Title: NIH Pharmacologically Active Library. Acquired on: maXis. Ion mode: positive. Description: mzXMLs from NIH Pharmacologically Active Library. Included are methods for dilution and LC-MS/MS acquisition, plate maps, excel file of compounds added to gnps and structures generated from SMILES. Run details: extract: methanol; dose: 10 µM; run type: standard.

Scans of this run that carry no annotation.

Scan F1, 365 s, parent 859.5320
859.5416	100
856.5887	26
758.6801	21
737.9467	29
671.9950	20
654.2559	24
607.5590	23
598.1417	24
580.4291	31
545.7513	27
527.1140	21
523.2641	26
489.6691	23
484.2447	20
467.3177	21
459.4811	28
446.1567	23
425.2683	23
364.8586	33
353.0556	36
352.0839	35
304.2469	40
296.1429	38
290.0434	42
232.1150	33
199.0962	30
186.9851	37
171.1414	39

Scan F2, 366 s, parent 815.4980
815.5079	100
679.7774	11
672.8103	16
658.0695	9
645.7509	10
641.6907	10
634.0347	11
630.6812	12
625.2545	13
579.0009	11
576.2263	11
544.1064	15
537.4276	11
535.7169	10
494.1276	9
467.8212	15
375.2036	11
361.0060	11
346.3669	11
333.1997	11
315.2075	10
302.1880	10
220.9329	16
200.1085	12
184.1597	11
183.0971	9
182.9705	12
155.0657	10

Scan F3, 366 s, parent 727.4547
727.4539	100
652.9785	8
645.8065	7
642.3665	7
641.3535	21
627.0824	6
601.3148	6
588.1219	7
567.9665	7
544.9750	6
535.0307	7
500.0296	6
465.3104	7
454.0403	7
398.8477	8
393.2981	6
388.8739	6
331.1735	6
287.1253	7
271.1475	8
248.1985	6
243.1180	8
240.1557	7
187.0912	8
181.0586	9
155.0657	7
111.0402	6
72.0313	11

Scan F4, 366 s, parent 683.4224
683.4321	100
680.4670	12
638.2717	11
580.5441	14
573.7302	14
541.2455	14
536.9707	15
531.2025	13
454.3670	13
435.2319	17
416.3145	12
411.1970	13
396.9341	15
391.1852	15
364.1061	12
347.1601	13
288.9055	12
216.9159	11
215.0934	17
199.0906	12
184.1111	13
164.1500	16
162.9994	14
142.0509	12
140.0510	12
111.0423	18
107.9639	13
101.0607	16

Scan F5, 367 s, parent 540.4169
540.4156	6
406.0229	5
405.8063	4
387.0704	7
366.3269	10
341.3243	43
340.3194	100
337.8481	5
310.1882	5
284.2657	22
283.2614	93
268.0435	4
258.9136	5
240.0292	5
223.8983	4
167.0185	5
144.8448	4
129.1115	5
128.1073	8
124.1142	5
123.1178	30
121.1015	4
116.0152	5
115.0098	5
109.0970	5
102.0911	39
101.0235	7
95.0926	5

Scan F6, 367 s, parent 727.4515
727.4580	100
713.4062	4
694.8261	3
643.3683	3
642.3879	4
641.3371	8
622.3314	4
579.3073	4
544.6729	4
514.9470	4
508.1538	4
479.2686	3
473.3651	3
439.4009	3
426.8417	3
378.8867	3
364.1820	3
347.1638	3
340.1532	3
315.1751	3
277.8822	4
273.1347	3
271.1581	3
227.1323	3
199.0938	4
145.0964	3
136.0660	4
98.0323	3

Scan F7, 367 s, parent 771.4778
771.4825	100
763.7650	7
707.6127	5
687.2811	5
685.3725	6
576.0017	5
530.9089	5
509.5637	5
492.7304	5
476.4491	6
471.5567	7
468.2130	6
458.9521	5
391.2088	5
389.2075	5
362.1754	6
335.1331	8
262.1036	6
254.1254	6
243.1228	5
220.1643	8
219.1833	6
219.1631	5
199.1046	5
185.1198	5
184.1030	8
139.8768	6
107.9701	5

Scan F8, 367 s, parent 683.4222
683.4318	100
598.3417	6
597.3306	12
597.3165	5
597.3035	8
559.3754	4
557.2966	4
496.7148	5
473.9153	5
420.2334	6
399.3328	4
375.2172	4
367.8033	5
349.1693	4
319.8211	5
314.8748	4
291.1358	5
286.3299	6
279.0646	5
275.1417	4
259.1218	5
243.1113	9
233.1805	5
216.0958	5
215.0788	4
171.0646	4
166.0963	5
155.0582	6

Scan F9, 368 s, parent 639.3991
639.4048	100
630.5162	10
606.3231	11
569.3144	10
567.2788	9
540.9214	11
531.7990	10
414.0878	10
410.9467	9
409.1652	11
392.8246	12
371.1547	10
363.3013	10
341.2333	9
301.1336	11
271.1482	11
258.1679	9
243.1104	9
227.2103	9
227.1293	11
214.1137	9
170.9565	9
170.0936	13
152.8060	13
130.0282	10
127.0383	11
121.0139	11
111.0444	11

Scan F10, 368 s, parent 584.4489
582.8146	47
581.3727	100
551.2797	47
483.1501	35
478.2930	70
431.7203	34
402.8886	48
363.2520	48
341.3277	39
340.3184	45
335.1244	46
317.9977	36
307.2224	39
305.1709	36
301.1364	46
300.2949	34
291.2207	38
283.2699	35
281.9281	44
274.1126	37
251.0854	53
247.1209	34
211.0549	47
181.1201	36
168.8861	44
163.1061	37
140.1829	43
121.1015	50

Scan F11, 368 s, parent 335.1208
324.2036	27
300.1397	40
295.1708	36
288.2664	36
243.0856	23
241.2704	84
241.0015	38
240.2636	43
231.0880	38
228.1324	20
213.0984	34
194.9169	33
172.9899	22
170.1196	28
163.9715	17
149.0259	49
145.0484	100
141.9916	29
135.1134	43
131.0402	40
123.1184	63
97.0082	18
63.0468	5

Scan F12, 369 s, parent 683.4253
683.4341	100
680.4210	3
640.8992	3
607.6617	3
599.3259	5
598.3190	4
597.3274	4
491.7589	3
461.3986	3
439.7849	3
419.2436	3
419.2155	3
405.8544	3
405.1629	5
365.2387	4
348.1790	3
347.1738	6
340.6894	3
331.1813	7
317.8983	3
299.2713	3
282.9115	3
199.0898	3
188.0616	5
171.0622	3
155.0661	3
141.0042	3
128.0409	3

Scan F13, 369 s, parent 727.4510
727.4570	100
642.3732	8
625.3788	6
625.3091	6
556.4089	6
481.3624	5
463.2260	5
448.2232	5
425.0014	5
420.2345	5
420.1915	6
409.1733	5
391.1852	5
386.3111	5
374.8451	5
361.1799	5
335.1309	5
331.1718	6
287.1523	5
273.1512	4
229.1014	8
228.1324	5
217.1331	5
186.0879	6
185.0765	5
183.1024	6
173.0370	4
115.0824	6

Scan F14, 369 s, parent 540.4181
434.9064	29
390.1544	24
366.3409	39
340.3170	83
339.7825	24
333.7485	25
302.1049	25
301.2994	25
301.1441	25
299.9294	27
285.2733	27
284.9910	39
283.2617	100
283.0689	25
269.0677	23
263.1157	29
261.1828	34
261.0960	22
261.0405	27
251.9882	37
235.8628	26
224.1336	26
203.0701	23
126.1403	25
123.1130	33
122.0957	27
121.0664	24
110.9899	23

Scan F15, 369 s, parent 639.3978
639.4055	100
624.4683	5
609.1002	5
553.3459	3
553.2951	5
440.7830	4
375.2009	8
371.1376	3
364.1985	3
362.1782	5
361.1858	21
358.1488	3
354.2683	3
347.1600	3
288.1684	3
279.0499	4
271.1494	5
261.0435	6
244.1325	4
243.1133	4
233.9897	3
217.0619	4
215.0847	4
186.0906	7
183.1105	3
171.0628	5
158.0517	4
139.0681	3

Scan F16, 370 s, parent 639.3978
639.4060	100
626.5540	2
553.2905	7
514.2471	2
469.9588	2
454.7191	2
433.5252	2
375.1977	3
365.1322	4
362.1926	4
361.1901	10
344.0629	3
343.0963	2
331.1673	2
303.1405	2
302.1437	3
301.1401	3
279.0513	3
273.1150	3
272.9111	2
271.8402	2
243.1166	3
215.0869	2
214.1253	2
163.0934	2
144.9933	2
134.0581	2
44.9887	2

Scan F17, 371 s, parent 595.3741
595.3785	100
572.6626	4
555.3154	4
523.3044	5
521.6533	4
509.2725	11
468.8936	5
418.2986	5
347.1697	8
340.3294	5
326.3282	4
319.1487	4
317.1195	4
315.1433	4
313.2135	4
303.1402	4
301.1378	4
279.0546	6
243.1218	5
215.0946	5
207.9636	6
199.0961	4
171.0608	8
156.0703	5
155.0616	9
127.0316	4
111.0435	7
99.9333	4

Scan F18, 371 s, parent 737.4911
737.4994	100
735.2346	7
683.4667	7
673.3523	6
635.3834	6
626.3248	8
613.9879	6
609.3261	7
461.4755	8
454.1887	9
453.1881	6
453.0399	8
438.9462	9
429.0157	9
414.6874	6
406.1030	8
403.4760	9
400.1605	7
398.1007	9
372.9438	6
336.1928	6
335.1608	7
302.1326	7
282.9015	7
261.1442	7
226.9524	9
145.0101	7
135.0787	8

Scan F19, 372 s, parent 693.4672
693.4736	100
680.6340	7
659.6380	6
632.2361	5
630.3414	5
618.8507	5
603.4155	5
597.3193	7
526.3054	5
525.2756	5
524.8041	5
519.7958	5
515.7469	5
481.1311	6
463.7661	7
433.9316	5
421.4555	4
419.1881	8
370.0704	4
301.1525	5
283.8900	5
231.0881	5
220.9329	6
207.1035	4
171.0997	6
127.1371	5
126.1225	5
120.0808	5

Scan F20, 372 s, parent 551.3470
517.6879	45
498.2421	37
466.2465	70
465.2444	81
432.9454	41
383.9636	51
373.9209	47
305.9156	38
301.1406	62
297.0635	39
292.0536	52
287.1523	44
277.1727	36
275.1319	41
267.0831	47
261.0896	36
259.8080	40
255.1133	50
215.1168	47
215.0760	40
199.0982	100
172.0696	43
171.0620	41
169.0802	41
161.1218	41
123.1162	37
117.9549	40
114.0598	40

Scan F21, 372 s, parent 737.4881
735.4993	37
694.4539	38
665.1449	32
648.2368	39
580.7791	38
519.6642	41
503.4046	38
477.9798	34
454.8381	35
447.9621	60
429.1601	29
419.1663	38
408.0870	39
392.1661	68
385.4706	42
376.8478	39
374.0056	48
364.9650	50
301.1371	100
285.9327	33
243.9522	38
230.9096	38
173.0789	46
156.9501	37
149.0940	29
133.0622	62
119.0817	53
114.8775	32

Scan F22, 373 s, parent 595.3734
595.3800	100
592.3869	2
592.3191	3
510.2823	4
509.2695	14
469.2480	3
383.1721	3
375.2220	4
347.1610	4
315.1754	4
303.2026	2
288.1380	3
259.1137	3
243.1206	6
232.0872	4
229.1027	3
218.9963	3
215.0893	3
199.0926	7
199.0288	2
184.1084	6
183.1032	4
171.0635	4
156.0758	8
155.0660	7
142.0583	5
127.0376	3
111.0423	5

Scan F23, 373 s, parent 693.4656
691.4619	45
568.0803	49
508.8046	59
484.2971	53
475.1379	56
439.8474	41
419.1612	40
409.0404	46
399.8381	46
368.8919	43
363.2065	100
354.9167	64
351.3745	39
338.8549	66
329.0923	40
324.0101	40
301.8870	53
301.2165	64
301.1462	86
288.9224	58
261.2632	48
239.0372	45
233.1957	55
226.9554	46
220.8825	50
202.1607	40
148.9287	46
115.1123	61

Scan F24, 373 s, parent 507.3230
507.3283	100
505.3239	16
422.8112	8
422.2362	8
399.3566	9
391.2088	7
384.3107	8
377.9110	7
372.8131	8
362.2550	7
318.2178	11
314.2041	7
297.7994	8
295.1160	9
289.9586	7
287.1422	7
284.2657	7
259.8079	8
259.1186	9
244.1210	10
243.1144	20
230.1178	9
227.1953	7
199.0919	16
183.0943	10
171.0602	7
127.0384	10
112.9718	8

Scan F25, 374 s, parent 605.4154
605.4193	100
602.8038	2
602.3738	2
598.9932	3
579.2781	3
538.0546	2
536.7581	3
524.8856	2
515.0233	2
513.2271	2
500.3363	2
486.3620	3
467.1881	2
437.2336	2
430.2819	2
425.9330	3
404.2532	2
367.3145	3
341.8731	3
338.8913	2
334.0173	3
333.1158	3
331.1932	3
314.2603	2
280.2194	2
265.1931	3
189.9276	3
158.9612	3

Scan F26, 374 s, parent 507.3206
507.3268	100
505.3365	9
438.9667	5
437.2336	4
422.2318	7
421.2210	16
406.3675	4
395.0879	5
382.2077	4
381.1930	6
378.0191	4
365.1091	4
286.2286	6
279.9029	5
269.1883	4
244.1226	4
243.1160	4
233.1712	5
227.1219	5
200.1168	4
185.0303	5
171.0597	6
155.0674	7
142.0650	5
112.0470	4
111.0422	6
110.9394	4
110.0314	4

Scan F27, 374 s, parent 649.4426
649.4447	100
621.8741	11
603.3952	15
592.2314	13
576.2018	11
505.3127	12
496.0713	19
481.2397	13
473.7719	11
471.6687	14
423.6890	19
420.3198	10
410.0713	12
387.2155	11
385.9705	13
371.1659	13
362.9179	16
348.2435	13
316.9866	13
315.1784	13
302.1393	13
272.8582	11
264.1439	16
262.8935	15
235.0624	14
233.9286	12
128.9591	13
111.1261	15

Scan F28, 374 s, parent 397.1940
338.1735	39
296.1219	31
245.0630	32
232.2178	33
223.1333	36
208.1128	34
207.1004	39
204.9263	35
193.9702	36
159.9565	38
150.0919	36
149.1375	33
147.1172	39
135.0825	55
133.0987	28
131.0948	30
131.0788	32
130.0781	34
129.0563	31
128.0678	36
119.0883	100
116.0409	37
115.0524	28
112.0091	48
108.0900	34
107.0874	58
105.0671	39
88.0689	36

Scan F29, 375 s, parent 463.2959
463.3018	100
461.2785	10
445.2863	11
424.2423	10
417.2812	10
379.1954	11
378.2049	12
377.1958	12
375.3189	13
353.3208	11
353.1637	10
338.1701	12
337.1468	22
335.1897	13
316.0695	13
312.8259	11
305.1255	11
280.8528	13
247.0738	11
246.9048	12
184.9978	10
157.0746	10
156.0784	12
148.1136	10
119.9585	10
118.8558	14
107.9597	10
57.8974	12

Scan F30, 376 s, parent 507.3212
507.3257	100
505.2412	4
480.5022	4
450.9281	4
422.2173	6
421.2231	6
382.1953	4
381.1913	9
380.1777	5
351.3892	5
343.9926	4
336.7987	4
318.6722	4
290.9625	4
245.9425	4
234.0443	5
232.0905	4
231.1121	5
230.1207	4
211.8855	4
202.8914	4
201.1092	4
200.0999	4
171.0684	5
156.0727	4
155.0664	4
127.0311	4
111.0443	6

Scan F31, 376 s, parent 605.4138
605.4205	93
603.3708	10
561.1323	8
560.5667	10
502.3195	13
494.8840	11
438.2457	9
437.2390	11
437.2124	10
428.2489	8
421.3570	9
421.1977	10
357.2188	9
355.1977	14
323.1255	9
316.1936	9
315.1913	100
312.1842	15
309.1999	10
302.1497	9
301.1645	13
292.2166	10
285.8920	11
256.7800	9
195.0612	10
184.1353	12
182.8654	10
101.8867	11

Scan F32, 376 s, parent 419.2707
419.2729	100
415.7052	7
386.0487	8
378.1740	9
377.1646	10
376.3145	11
376.2372	8
354.3317	12
341.2809	9
341.2368	8
333.1637	36
320.3835	9
307.1559	8
293.1451	17
290.1414	8
289.1557	10
279.0545	9
271.1382	7
268.2454	9
249.8944	8
247.1489	7
219.1611	9
217.1093	8
183.7951	6
159.0817	11
140.8954	9
102.0595	10
58.9609	11

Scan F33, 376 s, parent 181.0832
133.0666	19
123.8947	14
123.1006	22
121.1014	17
121.0685	14
108.0404	10
107.0482	100
106.8582	15
96.9532	15
88.8646	8
82.0650	2

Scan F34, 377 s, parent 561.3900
561.3937	100
556.9347	6
541.3657	5
485.9716	7
479.1421	5
467.3475	7
414.2619	6
402.3533	9
393.2348	7
393.2053	9
373.1974	7
367.8718	7
333.0615	5
324.0995	6
305.1674	8
289.1558	7
288.9223	6
280.8396	6
265.0700	10
257.1837	5
238.9141	11
211.0578	7
209.9863	9
166.0937	10
150.9931	7
112.1040	11
97.9357	8
66.9466	8

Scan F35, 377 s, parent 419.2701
419.2729	100
405.2771	16
341.1854	13
339.2177	12
334.7491	16
329.8473	15
307.1560	13
299.1129	15
297.0579	13
296.1666	12
293.1305	20
285.2631	13
270.0088	14
256.2172	18
255.1068	13
250.8803	22
241.1343	14
239.0772	13
182.9273	15
171.0788	14
167.2063	16
154.9615	14
145.8646	18
144.0792	16
127.0405	15
123.0720	12
119.0795	15
112.0492	16

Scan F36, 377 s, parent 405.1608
403.2601	18
373.1090	21
365.1968	17
360.2536	25
318.9069	21
307.1490	23
286.1783	24
285.1320	27
269.1199	28
242.9179	32
233.2047	19
233.1227	23
229.1013	33
225.1717	27
215.9466	25
204.9464	20
203.0701	23
190.0786	30
172.0826	32
167.0468	34
164.0811	21
150.1066	36
134.0650	22
133.0639	100
107.0846	33
97.9869	36
88.9172	32
53.0697	36

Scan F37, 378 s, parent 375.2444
369.3584	36
368.3492	65
368.3224	59
358.4086	45
333.2177	65
328.7601	31
324.2178	43
302.1879	93
297.8990	57
292.0738	56
290.1280	41
289.1490	36
288.1413	60
259.1409	36
249.1063	100
247.1239	69
245.2283	41
244.1169	47
216.0724	41
197.8539	64
184.1110	69
133.9751	57
133.0506	35
123.1117	63
102.0837	57
98.9686	64
76.9123	28
76.9000	57

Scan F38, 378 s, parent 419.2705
408.6580	66
380.1701	53
372.2982	73
368.2996	53
361.1950	53
357.2340	45
349.2510	56
341.2553	48
340.3294	56
335.1826	55
331.2115	44
329.1934	75
307.8750	58
296.1975	52
293.8863	64
293.1464	45
292.1283	100
291.8766	77
261.0734	55
255.9690	61
254.0175	75
206.8858	58
185.9983	44
183.1131	64
171.0554	67
147.0690	48
123.0433	52
109.0649	84

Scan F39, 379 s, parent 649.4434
649.4464	100
638.7946	8
618.2910	11
617.0395	8
588.3921	9
584.7429	12
583.9923	8
567.8809	13
553.2863	8
547.0630	12
504.4097	12
487.2230	11
463.5682	10
421.0835	8
418.1113	10
410.8619	13
394.0602	10
375.2574	8
363.0509	9
339.1151	11
334.8912	8
322.0889	10
301.1508	9
288.9189	10
285.0312	8
183.9086	12
147.0425	11
129.9828	11

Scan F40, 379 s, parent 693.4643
691.4094	64
676.2374	51
626.1255	46
605.4067	54
563.9745	55
511.8351	45
510.7639	74
507.2747	52
483.2901	54
475.2637	61
460.7275	62
405.1569	49
403.2675	58
359.2834	100
347.2490	58
331.2310	77
312.8653	51
311.8376	84
307.2572	52
303.2268	83
301.1474	70
298.0674	67
285.1791	48
257.2284	72
256.1856	59
204.9578	72
167.0725	55
112.9909	70

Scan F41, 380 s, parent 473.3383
473.3447	100
471.3708	5
471.2848	7
461.2147	6
447.7007	5
403.1642	5
396.7912	6
376.1988	6
369.1289	5
363.3126	7
312.1822	6
307.8122	6
306.1626	7
305.1530	5
302.1222	5
277.9219	5
227.1293	4
214.9212	5
184.9303	6
184.8843	5
175.1194	6
158.0917	6
142.0840	6
130.0782	5
112.9570	6
111.0716	5
107.9660	6
107.0476	5

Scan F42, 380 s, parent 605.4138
605.4202	100
603.6547	8
591.5974	8
577.3638	9
514.7391	7
446.0009	7
419.2965	7
375.2613	8
373.0168	9
372.8899	7
360.2272	7
341.2075	9
336.0651	7
331.1572	8
330.3174	7
325.9440	9
320.1165	7
312.1118	8
307.8541	7
305.0144	7
287.0780	8
272.1618	9
259.1313	7
252.8831	9
177.0025	7
163.1111	8
141.9370	10
129.9828	8

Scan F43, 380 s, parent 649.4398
647.0208	67
603.3945	80
579.3072	65
569.2810	88
567.0938	67
537.3995	69
455.7000	75
448.9524	71
437.8501	94
437.0092	84
420.1895	63
374.2864	88
363.7529	90
359.2721	88
350.2635	65
341.1965	84
339.7348	65
292.9998	100
283.2798	71
274.1125	71
251.1358	90
245.0788	63
215.0554	71
184.8924	98
184.0571	78
152.9463	88
128.9456	82
111.0087	86

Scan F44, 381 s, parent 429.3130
429.3189	100
421.1201	8
408.8832	8
403.7437	7
392.3235	7
376.0713	7
371.3232	10
371.1518	7
342.3591	7
319.8708	8
262.1260	7
261.1284	7
261.0251	9
224.1990	6
220.1789	7
216.1133	7
205.1031	8
187.0965	9
149.8774	7
138.1237	7
123.1127	8
119.8866	9
117.0659	7
110.9772	7
109.1022	7
103.9585	7
102.9402	6
95.0887	9

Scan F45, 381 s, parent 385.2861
385.2891	100
380.9194	3
351.1692	7
347.8388	7
343.2620	4
342.2045	9
317.0505	7
311.2789	3
294.3232	10
281.0263	9
245.9800	11
237.9244	5
228.1743	10
225.8890	10
217.1018	7
217.0945	7
206.0877	9
201.0443	7
159.0943	8
152.1080	9
140.0674	7
136.0682	6
133.0598	7
132.0926	11
123.1249	8
121.1014	11
121.0817	7
121.0664	10

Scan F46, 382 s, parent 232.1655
232.1674	85
218.1483	10
217.1452	64
216.1363	100
208.1674	11
206.1334	11
203.1270	11
202.1213	36
191.0898	10
189.9551	10
188.1025	12
187.8951	11
187.1016	10
184.1138	18
177.1110	11
165.0155	13
159.1075	10
148.9238	12
148.0748	11
147.1246	10
147.0617	10
146.0932	12
144.0806	10
132.0835	13
119.0925	10
117.0624	14
115.0546	13
78.9858	10

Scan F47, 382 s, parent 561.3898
561.3930	100
559.5258	6
557.8556	6
524.5483	7
523.3774	7
514.9557	6
492.2265	5
481.1526	7
475.9928	7
463.4828	8
414.9669	8
379.3128	6
377.1683	8
365.2499	7
334.8911	6
330.9362	9
308.1544	7
308.1159	8
306.9780	8
296.1837	5
295.1979	5
290.8233	6
241.8426	6
236.9216	6
220.9339	7
211.1532	6
199.9142	6
158.9662	7

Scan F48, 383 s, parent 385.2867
385.2914	100
367.2117	15
358.0809	14
357.1663	16
355.0619	17
353.1489	19
350.2411	15
349.2473	19
341.2148	13
341.1376	17
321.8210	16
318.0189	13
312.2947	15
311.0789	13
310.3210	19
309.1861	13
295.1228	21
289.1862	17
286.1816	20
284.1213	13
278.1410	16
227.1623	16
175.0088	14
145.0916	13
136.1519	14
119.0838	16
105.0683	22
94.1169	15

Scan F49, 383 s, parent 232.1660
232.1676	62
218.1386	15
217.1476	87
216.1347	100
207.0862	16
203.1240	18
202.1150	17
201.1164	33
190.9413	20
190.1555	18
189.1057	16
187.0993	34
176.1006	18
175.0931	15
174.1239	15
172.0722	20
159.0893	20
149.1838	16
146.0979	18
145.0856	17
144.0887	15
143.0727	16
133.0713	15
131.0835	33
120.0393	17
115.0512	21
100.8527	22
94.0628	19

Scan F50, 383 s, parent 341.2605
341.2618	100
339.1151	27
338.2831	37
322.8752	31
308.1510	29
302.2398	41
267.1090	46
252.8515	34
242.1337	34
237.1637	30
225.1538	49
222.0555	42
213.1478	24
210.9942	35
193.0843	30
189.1314	46
188.0343	32
186.1992	15
186.1286	47
173.2098	13
150.9883	47
145.0652	38
137.0125	43
122.1023	31
121.1146	44
116.9863	30
111.0129	25
61.9602	33

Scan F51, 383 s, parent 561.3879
561.3936	100
523.4004	46
505.2101	21
460.3089	26
441.1841	22
427.7673	22
422.4202	30
420.8262	18
418.8972	18
409.8210	21
392.7968	22
387.2740	22
383.3630	30
383.1993	18
368.9301	28
366.0493	18
312.8789	19
288.9088	21
286.0975	26
284.8834	19
259.1217	35
245.2221	21
228.0872	17
221.0719	23
208.9407	25
178.8956	19
176.9151	21
158.9613	35
